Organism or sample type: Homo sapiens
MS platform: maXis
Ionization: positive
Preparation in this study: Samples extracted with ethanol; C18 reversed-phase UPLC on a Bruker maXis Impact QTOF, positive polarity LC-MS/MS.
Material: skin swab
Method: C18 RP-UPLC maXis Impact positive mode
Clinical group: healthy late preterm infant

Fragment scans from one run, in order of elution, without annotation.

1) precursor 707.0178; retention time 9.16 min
M/Z	intensity
79.0651	0.05
87.0462	0.18
99.0805	0.04
108.0856	0.22
115.0761	0.18
117.0921	0.22
137.1051	0.08
157.1244	0.13
175.1345	0.21
233.1769	0.16
309.2343	0.05
337.1088	0.05
365.1357	1.00
366.1398	0.23
703.5319	0.05
703.6320	0.07

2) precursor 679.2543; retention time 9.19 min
M/Z	intensity
337.1061	0.47
338.1097	0.12
365.1374	1.00
366.1415	0.21
381.3834	0.10
645.6375	0.09

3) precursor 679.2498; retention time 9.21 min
M/Z	intensity
337.1045	0.40
338.1100	0.09
365.1373	1.00
366.1413	0.23
367.1458	0.05

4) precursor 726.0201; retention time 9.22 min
M/Z	intensity
115.0766	0.38
117.0917	0.28
175.1316	0.24
186.1313	0.17
337.1039	1.00
389.2516	0.50
447.2948	0.36
505.3375	0.25
563.3800	0.19
621.4155	0.23
723.4008	0.23
724.3900	0.21

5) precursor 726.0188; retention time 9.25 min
M/Z	intensity
115.0775	0.55
337.1038	1.00
338.0982	0.32
389.2531	0.46
447.2961	0.53
505.3380	0.55
563.3636	0.66
621.4239	0.33
723.3979	0.48
726.0259	0.34

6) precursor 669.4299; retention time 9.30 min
M/Z	intensity
311.2979	0.05
646.4243	0.07
667.4011	0.22
669.4302	1.00

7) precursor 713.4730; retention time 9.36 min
M/Z	intensity
108.0868	0.14
115.0766	0.08
117.0909	0.09
137.1096	0.08
157.1206	0.06
175.1337	0.09
186.1253	0.06
337.1047	0.11
389.2482	0.07
390.2539	0.05
438.2880	0.06
447.2919	0.12
505.3359	0.08
563.3767	0.11
621.4209	0.06
679.4527	0.06
711.4330	0.16
713.4746	1.00

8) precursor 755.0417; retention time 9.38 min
M/Z	intensity
117.0935	0.42
175.1315	0.51
186.1207	0.52
215.1467	0.43
337.1028	0.43
389.2497	0.68
447.2905	0.94
505.3356	1.00
737.4985	0.63

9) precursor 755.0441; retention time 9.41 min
M/Z	intensity
117.0922	0.91
137.1074	0.44
157.1009	0.40
175.1327	0.44
215.1473	0.41
233.1764	0.66
313.1997	0.64
389.2489	0.88
447.2849	0.66
505.3317	1.00
506.3445	0.46
621.4211	0.44
622.4255	0.38
737.5064	0.73

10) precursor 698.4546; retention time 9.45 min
M/Z	intensity
337.1022	0.04
384.3271	0.08
675.4507	0.12
675.9498	0.09
698.4501	1.00

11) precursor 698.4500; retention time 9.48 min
M/Z	intensity
337.1076	0.09
384.3356	0.06
675.4490	0.07
698.4519	1.00

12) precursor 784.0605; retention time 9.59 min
M/Z	intensity
117.0920	0.78
175.1348	0.90
215.1424	0.56
244.1672	0.43
313.1936	0.45
337.1058	1.00
338.1072	0.36
389.2568	0.60
503.3241	0.43
505.3421	0.60
563.3690	0.82
679.4641	0.55
725.8362	0.63
737.4944	0.55

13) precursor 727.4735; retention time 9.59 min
M/Z	intensity
166.1281	0.05
447.2963	0.06
704.4736	0.09
725.4343	0.05
725.4908	0.19
725.8295	0.27
727.4728	1.00

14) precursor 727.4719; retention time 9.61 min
M/Z	intensity
108.0857	0.04
117.0904	0.06
175.1331	0.07
233.1748	0.06
704.4683	0.07
725.4976	0.24
725.8394	0.23
727.4734	1.00

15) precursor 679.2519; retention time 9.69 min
M/Z	intensity
337.1044	0.43
338.1063	0.09
365.1377	1.00
366.1400	0.22
677.4201	0.06

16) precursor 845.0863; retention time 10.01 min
M/Z	intensity
99.0806	0.03
337.1078	0.03
447.2874	0.02
505.3270	0.02
621.4018	0.02
679.4653	0.03
843.5754	0.15
845.0831	1.00

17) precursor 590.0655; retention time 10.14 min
M/Z	intensity
589.3953	0.22
589.7265	0.24
590.0629	1.00
590.3989	0.95

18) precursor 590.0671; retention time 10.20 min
M/Z	intensity
174.0706	0.02
203.0880	0.04
232.1085	0.03
249.0581	0.02
590.0649	1.00

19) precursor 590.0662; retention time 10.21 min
M/Z	intensity
156.0758	0.02
175.0701	0.04
232.1113	0.05
233.1126	0.04
247.0527	0.03
249.0635	0.04
289.0993	0.02
365.1454	0.05
389.2585	0.03
590.0651	1.00

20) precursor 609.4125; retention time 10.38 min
M/Z	intensity
117.0917	0.02
175.0688	0.02
203.0917	0.02
209.0346	0.02
232.1151	0.02
233.1762	0.02
290.1496	0.03
609.4136	1.00

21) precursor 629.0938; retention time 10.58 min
M/Z	intensity
117.0930	0.04
233.1142	0.03
250.8638	0.02
262.1363	0.03
286.8839	0.05
389.2544	0.02
438.2841	0.02
447.2880	0.03
563.3708	0.03
621.4216	0.02
629.0953	1.00

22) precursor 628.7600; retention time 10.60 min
M/Z	intensity
203.0932	0.02
204.0925	0.01
232.1112	0.01
286.8903	0.02
365.1339	0.01
389.2419	0.02
467.3059	0.02
481.2244	0.01
505.3307	0.02
563.3788	0.02
621.4208	0.02
628.7599	1.00

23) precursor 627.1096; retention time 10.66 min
M/Z	intensity
174.0700	0.05
409.2642	0.06
542.0095	0.11
623.0210	0.07
624.0331	1.00
624.3772	0.05
625.0391	0.10

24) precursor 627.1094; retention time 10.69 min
M/Z	intensity
174.0688	0.04
542.0098	0.07
623.0292	0.06
624.0344	1.00
625.0343	0.10

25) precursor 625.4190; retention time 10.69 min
M/Z	intensity
540.0070	0.12
622.0294	1.00
623.0319	0.25

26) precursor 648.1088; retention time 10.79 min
M/Z	intensity
337.1066	0.46
338.1094	0.07
447.2938	0.04
505.3325	0.03
648.1077	1.00

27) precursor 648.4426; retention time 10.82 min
M/Z	intensity
261.1354	0.02
313.2003	0.02
337.1057	0.30
338.1075	0.04
380.2439	0.02
389.2514	0.03
409.7701	0.02
438.2890	0.02
447.2909	0.03
467.3120	0.02
505.3359	0.03
621.4155	0.02
648.4419	1.00

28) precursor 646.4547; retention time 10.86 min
M/Z	intensity
174.0732	0.39
175.1281	0.21
203.0944	0.37
232.1147	0.49
244.1658	0.18
337.1067	1.00
351.2205	0.19
380.2458	0.27
380.7520	0.18
389.2483	0.46
409.2682	0.38
410.2726	0.20
437.2744	0.19
447.2884	0.36
467.3097	0.39
467.8188	0.18
496.3286	0.47
503.3152	0.18
505.3419	0.62
525.3526	0.23
563.3782	0.40
621.4236	0.33
622.4194	0.24

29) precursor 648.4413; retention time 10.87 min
M/Z	intensity
117.0931	0.01
186.1247	0.01
203.0928	0.02
232.1117	0.02
233.1111	0.01
249.0562	0.01
262.1274	0.01
331.2101	0.01
337.1052	0.21
338.1107	0.01
351.2304	0.02
365.1543	0.01
380.2451	0.02
389.2512	0.02
409.2672	0.02
409.7701	0.02
438.2853	0.02
438.7914	0.02
447.2953	0.03
467.3075	0.02
467.8212	0.02
496.3264	0.02
505.3339	0.02
506.3391	0.02
563.3834	0.02
621.4245	0.02
622.4268	0.02
648.4420	1.00

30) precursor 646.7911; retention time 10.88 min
M/Z	intensity
117.0915	0.27
155.0834	0.19
157.1205	0.19
174.0715	0.39
175.1334	0.24
232.1160	0.18
233.1105	0.24
313.2051	0.21
337.1028	1.00
351.2267	0.30
371.2413	0.31
380.2514	0.25
380.7513	0.26
389.2490	0.34
409.2700	0.46
438.2903	0.65
438.7918	0.24
447.2893	0.60
467.3060	0.34
467.8125	0.24
496.3271	0.20
496.8252	0.20
505.3348	0.42
525.3652	0.23
563.3820	0.36
564.3671	0.24
621.4236	0.42
622.4296	0.23

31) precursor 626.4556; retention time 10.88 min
M/Z	intensity
541.0101	0.10
559.0212	0.04
623.0319	1.00
624.0352	0.27

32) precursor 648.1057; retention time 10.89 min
M/Z	intensity
117.0927	0.01
157.1011	0.01
174.0733	0.01
262.1354	0.01
331.2062	0.01
337.1058	0.18
338.1064	0.01
351.2280	0.03
380.2425	0.02
389.2524	0.03
409.2716	0.02
438.2903	0.03
439.2904	0.01
447.2946	0.04
448.2931	0.01
467.3131	0.02
467.8185	0.01
496.3287	0.02
496.8351	0.01
503.3139	0.01
505.3394	0.02
525.3483	0.02
563.3787	0.04
583.3858	0.01
612.4131	0.01
613.4089	0.01
621.4136	0.03
648.1069	1.00

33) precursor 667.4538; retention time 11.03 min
M/Z	intensity
380.2400	0.05
387.2409	0.04
389.2556	0.04
409.2649	0.05
505.3256	0.05
667.4518	1.00

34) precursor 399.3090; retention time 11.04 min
M/Z	intensity
115.9616	0.11
133.9738	0.09
397.2908	0.08
399.3093	1.00

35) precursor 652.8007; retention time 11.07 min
M/Z	intensity
87.0471	0.06
108.0867	0.10
117.0914	0.07
137.1037	0.05
175.1335	0.07
337.1034	1.00
338.1055	0.27
339.1075	0.05
389.2503	0.06
505.3355	0.09
563.3681	0.06
649.1125	0.07
649.4539	0.11

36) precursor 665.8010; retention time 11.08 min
M/Z	intensity
155.0796	0.64
233.1712	0.43
365.1498	0.41
380.2522	0.44
409.2704	0.91
438.2941	0.49
438.7989	0.50
447.2973	1.00
467.3007	0.79
496.8290	0.49
505.3354	0.60
558.0207	0.85
563.3765	0.47
663.4742	0.72

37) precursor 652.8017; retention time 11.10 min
M/Z	intensity
87.0468	0.05
99.0810	0.07
108.0870	0.20
115.0769	0.07
117.0901	0.12
137.1063	0.08
166.1271	0.10
175.1337	0.08
195.1491	0.05
233.1742	0.05
337.1046	1.00
338.1081	0.22
339.1109	0.04
429.2840	0.06
447.2838	0.07
505.3435	0.04
621.4139	0.07

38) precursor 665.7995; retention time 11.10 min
M/Z	intensity
117.0920	0.57
157.1223	0.50
175.1366	0.56
203.0954	0.45
204.0900	0.32
233.1792	0.29
261.1339	0.51
313.1936	0.43
342.7200	0.28
351.2194	0.31
371.2449	0.40
380.2469	0.77
380.7416	0.32
389.2516	0.58
409.2678	0.43
409.7697	0.55
438.2876	0.73
438.7893	0.39
447.2896	1.00
467.3063	0.58
467.8092	0.37
505.3372	0.54
554.3638	0.29
554.8766	0.38
563.3703	0.38
564.3777	0.32
621.4198	0.75
663.4633	0.52

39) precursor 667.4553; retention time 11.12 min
M/Z	intensity
155.0786	0.02
174.0711	0.01
186.1247	0.01
203.0930	0.02
215.1373	0.01
313.1992	0.01
351.2285	0.02
371.2393	0.03
380.2485	0.03
380.7516	0.01
389.2498	0.03
400.7708	0.01
409.2674	0.02
409.7625	0.01
410.2719	0.01
438.2886	0.01
438.7791	0.01
447.2920	0.04
467.3057	0.03
467.8169	0.01
496.3301	0.03
505.3364	0.03
524.3517	0.01
525.3541	0.02
554.3677	0.02
563.3775	0.02
621.4207	0.02
667.4539	1.00

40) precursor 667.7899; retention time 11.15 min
M/Z	intensity
117.0920	0.01
174.0677	0.01
175.1351	0.01
186.1241	0.02
215.1442	0.01
232.1127	0.01
244.1646	0.01
313.2005	0.02
331.2096	0.02
351.2272	0.01
371.2390	0.02
380.2416	0.02
389.2514	0.02
408.2614	0.01
409.2665	0.04
438.2891	0.04
438.7854	0.01
447.2940	0.03
467.3118	0.03
467.8112	0.02
496.3339	0.02
505.3307	0.02
525.3438	0.01
525.8532	0.01
563.3784	0.02
621.4053	0.02
622.4255	0.01
667.7880	1.00

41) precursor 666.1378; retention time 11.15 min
M/Z	intensity
99.0824	0.23
157.1224	0.25
161.0809	0.25
175.1340	0.32
186.1250	0.42
232.1129	0.36
313.1992	0.25
331.2133	0.50
351.2272	0.59
371.2402	0.30
380.2480	0.97
389.2526	0.57
409.2689	0.78
409.7662	0.52
438.2862	0.74
438.7931	0.30
447.2895	0.54
467.3090	1.00
467.8120	0.56
487.3340	0.33
496.3231	0.25
496.8265	0.28
505.3439	0.42
525.3549	0.41
525.8591	0.24
563.3796	0.56
612.4086	0.26
651.4408	0.24

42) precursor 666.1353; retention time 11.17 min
M/Z	intensity
117.0911	0.54
157.1044	0.28
175.1327	0.36
186.1215	0.43
232.1138	0.24
233.1738	0.26
313.2023	0.27
351.2287	0.28
371.2409	0.24
380.2455	0.30
380.7444	0.22
389.2506	0.38
390.2458	0.23
409.2671	0.54
409.7661	0.37
438.2855	0.74
438.7851	0.37
447.2910	1.00
448.2886	0.22
467.3030	0.54
467.8069	0.28
496.3315	0.42
496.8282	0.22
505.3359	0.66
554.8804	0.26
563.3732	0.38
621.4175	0.60
661.4503	0.27

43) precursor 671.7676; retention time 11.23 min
M/Z	intensity
286.8798	0.10
288.8829	0.05
481.2327	0.04
667.7895	0.09
668.1230	1.00
668.4586	0.79
668.7916	0.36
669.1236	0.09
669.4486	0.05

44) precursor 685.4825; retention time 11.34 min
M/Z	intensity
157.1082	0.25
186.1270	0.39
215.1423	0.25
337.1076	0.30
351.2335	0.27
380.2473	1.00
389.2505	0.61
409.2639	0.45
438.2828	0.41
438.7867	0.25
439.2910	0.25
447.2924	0.32
467.3076	0.37
467.8134	0.37
496.8358	0.27
505.3322	0.39
563.3624	0.35
621.4158	0.25
622.4138	0.25
679.4675	0.45
680.4711	0.26

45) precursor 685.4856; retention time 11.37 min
M/Z	intensity
117.0935	0.28
175.1349	0.24
337.1011	0.49
371.2374	0.25
380.2462	0.42
400.2657	0.33
409.2705	0.40
409.7658	0.32
438.2873	0.36
447.2934	1.00
467.3064	0.38
467.8175	0.45
496.8389	0.70
505.3288	0.26
525.3506	0.45
525.8516	0.29
621.4132	0.52
622.4258	0.30
679.4690	0.45

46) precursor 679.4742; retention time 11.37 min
M/Z	intensity
117.0897	0.10
157.1055	0.05
175.1306	0.05
186.1238	0.05
244.1653	0.05
337.1044	0.51
338.1095	0.14
365.1367	1.00
366.1417	0.20
367.1537	0.05
371.2391	0.05
380.2470	0.10
389.2558	0.05
409.2739	0.07
409.7647	0.05
438.2889	0.12
438.7967	0.04
447.2954	0.12
467.3104	0.07
467.7998	0.05
496.3362	0.08
496.8336	0.07
497.3237	0.04
503.3179	0.05
525.3472	0.06
676.7831	0.05
677.1190	0.06
677.4116	0.14

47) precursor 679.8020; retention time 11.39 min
M/Z	intensity
87.0449	0.07
108.0873	0.06
157.1010	0.06
175.1319	0.05
215.1475	0.05
337.1061	0.79
338.1058	0.11
342.2178	0.08
365.1357	1.00
366.1357	0.26
371.2396	0.07
380.2453	0.05
380.7431	0.07
389.2509	0.12
409.2707	0.19
429.2796	0.10
438.2899	0.15
438.7882	0.11
447.2966	0.14
467.3120	0.13
467.8135	0.06
496.3293	0.10
505.3394	0.14
525.3555	0.10
554.3712	0.07
563.3838	0.10
583.4008	0.07
677.4103	0.18

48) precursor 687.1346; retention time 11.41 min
M/Z	intensity
157.1046	0.02
175.1334	0.02
186.1212	0.02
215.1453	0.02
232.1113	0.01
313.2007	0.02
337.1073	0.02
342.2265	0.02
351.2318	0.01
351.7259	0.01
380.2470	0.04
389.2519	0.02
409.2683	0.03
438.2859	0.05
438.7865	0.02
447.2917	0.05
467.3117	0.04
467.8099	0.02
496.3275	0.02
496.8296	0.02
505.3353	0.03
525.3465	0.02
554.3694	0.01
563.3755	0.02
621.4163	0.02
622.4219	0.01
679.4582	0.04
687.1340	1.00

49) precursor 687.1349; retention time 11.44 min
M/Z	intensity
117.0917	0.02
186.1258	0.02
337.1027	0.01
342.2205	0.02
351.2223	0.02
380.2443	0.03
389.2526	0.03
409.2674	0.02
409.7694	0.02
438.2868	0.05
438.7906	0.02
439.2935	0.01
447.2955	0.04
467.3090	0.03
467.8211	0.02
496.3302	0.03
496.8328	0.02
505.3359	0.04
506.3366	0.01
525.3484	0.02
554.3664	0.02
554.8767	0.01
563.3783	0.03
564.3785	0.02
621.4169	0.03
679.4592	0.04
680.4749	0.01
687.1351	1.00

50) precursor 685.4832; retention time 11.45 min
M/Z	intensity
157.1229	0.37
175.1310	0.32
186.1280	0.38
273.1845	0.39
313.1978	0.42
331.2065	0.36
337.1031	0.36
371.2429	0.45
380.2466	0.57
389.2520	0.40
400.2655	0.37
409.2643	0.94
438.2887	1.00
438.7881	0.75
447.2960	0.72
467.3076	0.89
467.8115	0.34
496.3294	0.64
496.8352	0.47
505.3356	0.58
506.3389	0.32
525.3576	0.43
525.8494	0.43
554.3726	0.41
563.3799	0.62
621.4177	0.63
679.4552	0.55
680.4653	0.48

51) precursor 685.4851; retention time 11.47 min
M/Z	intensity
117.0932	0.35
157.1013	0.23
175.1335	0.29
186.1212	0.29
244.1630	0.22
313.1972	0.25
380.2477	0.59
380.7445	0.33
389.2536	0.55
409.2686	1.00
438.2882	0.81
438.7926	0.39
447.2883	0.54
467.3060	0.61
467.8108	0.56
496.3268	0.52
496.8295	0.27
505.3368	0.80
525.3494	0.26
525.8522	0.25
554.3777	0.23
563.3749	0.50
564.3752	0.25
583.3910	0.23
621.4171	0.53
622.4166	0.25
679.4543	0.85
680.4606	0.30
